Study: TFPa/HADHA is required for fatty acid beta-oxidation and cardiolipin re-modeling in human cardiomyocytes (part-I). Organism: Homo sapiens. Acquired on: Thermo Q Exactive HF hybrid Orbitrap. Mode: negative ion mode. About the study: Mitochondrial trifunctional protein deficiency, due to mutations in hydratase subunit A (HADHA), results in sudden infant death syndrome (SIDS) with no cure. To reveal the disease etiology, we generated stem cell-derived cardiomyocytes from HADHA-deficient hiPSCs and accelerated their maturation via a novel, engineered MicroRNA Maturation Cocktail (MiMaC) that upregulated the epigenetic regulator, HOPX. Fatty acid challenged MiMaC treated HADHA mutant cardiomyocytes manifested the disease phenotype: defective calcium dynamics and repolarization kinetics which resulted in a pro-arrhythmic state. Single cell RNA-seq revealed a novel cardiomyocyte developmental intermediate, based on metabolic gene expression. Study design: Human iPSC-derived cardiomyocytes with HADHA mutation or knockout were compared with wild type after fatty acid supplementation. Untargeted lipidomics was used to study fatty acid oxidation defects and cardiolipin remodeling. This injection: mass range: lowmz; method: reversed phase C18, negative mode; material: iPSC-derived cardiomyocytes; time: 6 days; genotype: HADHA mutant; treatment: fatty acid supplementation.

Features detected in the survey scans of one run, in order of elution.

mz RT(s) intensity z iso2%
270.9749 200 2.4e5 - -
316.1040 200 2.2e5 - -
587.5083 200 2.2e5 - -
236.0948 200 2.1e5 - -
176.9485 200 2.1e5 - -
105.0432 200 2.1e5 - -
166.0320 200 2.0e5 - -
337.2362 200 2.0e5 - -
416.2839 200 1.9e5 - -
211.2261 200 1.9e5 - -
235.8515 200 1.9e5 - -
171.0666 200 1.9e5 - -
174.9534 200 1.8e5 - -
104.9340 200 1.7e5 - -
901.3656 200 1.7e5 - -
187.0090 200 1.6e5 - -
256.9591 200 1.4e5 - -
373.3143 200 1.4e5 - -
291.0075 200 1.3e5 - -
269.2124 200 1.3e5 - -
203.0229 200 1.2e5 - -
358.1513 201 5.8e5 1 -
171.1381 201 1.4e5 - -
672.4162 201 1.4e5 - -
194.9879 201 1.2e5 - -
258.2518 201 1.5e5 - -
257.2394 201 1.2e5 - -
311.2956 201 3.3e5 - -
1043.3382 201 2.6e5 1 21
107.0238 201 2.0e5 - -
815.4889 201 1.7e5 - -
171.1018 201 1.6e5 - -
284.9905 201 1.4e5 - -
212.0998 201 1.2e5 - -
116.9272 202 4.0e5 - -
114.9350 202 2.5e5 - -
213.0897 202 1.2e5 - -
212.0900 203 4.3e5 - -
212.0557 203 2.6e5 - -
791.4879 203 3.5e5 1 -
139.0059 203 2.6e5 - -
178.0613 203 1.9e5 - -
108.0191 203 1.6e5 - -
923.5071 203 1.5e5 - -
116.9273 204 6.8e5 - -
134.8935 204 1.5e5 - -
212.0968 205 1.8e5 - -
116.9712 205 2.6e5 - -
116.9333 205 1.6e5 - -
451.3435 205 1.4e5 - -
865.5038 205 1.3e5 - -
461.3639 206 7.9e5 1 -
394.2630 206 6.9e5 - -
115.9195 206 6.7e5 - -
212.9253 206 2.2e5 - -
211.2289 206 2.2e5 - -
483.3611 206 2.0e5 - -
419.3528 206 1.5e5 - -
121.9428 206 1.4e5 - -
370.2441 206 1.3e5 - -
463.3799 206 4.6e5 1 -
741.4727 206 2.8e5 - -
694.4672 207 3.4e5 1 -
212.0218 207 3.6e5 - -
445.3690 207 2.5e5 - -
680.4514 207 1.2e5 - -
115.9194 208 6.2e5 - -
409.3689 208 3.6e5 1 -
431.3381 208 1.9e5 - -
136.0505 208 1.3e5 - -
477.3587 208 1.2e5 - -
127.0001 208 9.5e5 - -
361.3114 209 5.8e5 1 -
841.5037 209 4.3e5 1 -
246.9811 209 1.6e5 - -
143.9903 209 1.6e5 - -
368.2472 209 3.2e5 - -
401.3273 210 2.4e5 1 -
121.9428 210 1.3e5 - -
423.3271 210 1.6e5 - -
817.5039 211 9.9e5 1 14
867.5200 211 1.9e5 1 -
144.0192 211 1.2e5 - -
116.9273 212 7.8e5 - -
459.3476 212 1.4e5 - -
768.4914 212 1.2e5 - -
127.0001 212 9.7e5 - -
101.9325 213 3.9e5 - -
767.4876 213 2.1e5 - -
607.4218 213 2.1e5 - -
119.9458 214 4.3e5 - -
159.9746 214 4.8e5 - -
743.4868 214 4.5e5 1 -
443.2477 214 4.3e5 1 7
208.3537 214 1.4e5 - -
220.0198 214 1.3e5 - -
111.0188 215 1.5e5 - -
212.1279 215 6.4e5 - -
369.2408 216 5.4e5 - -
742.5041 216 3.4e5 - -
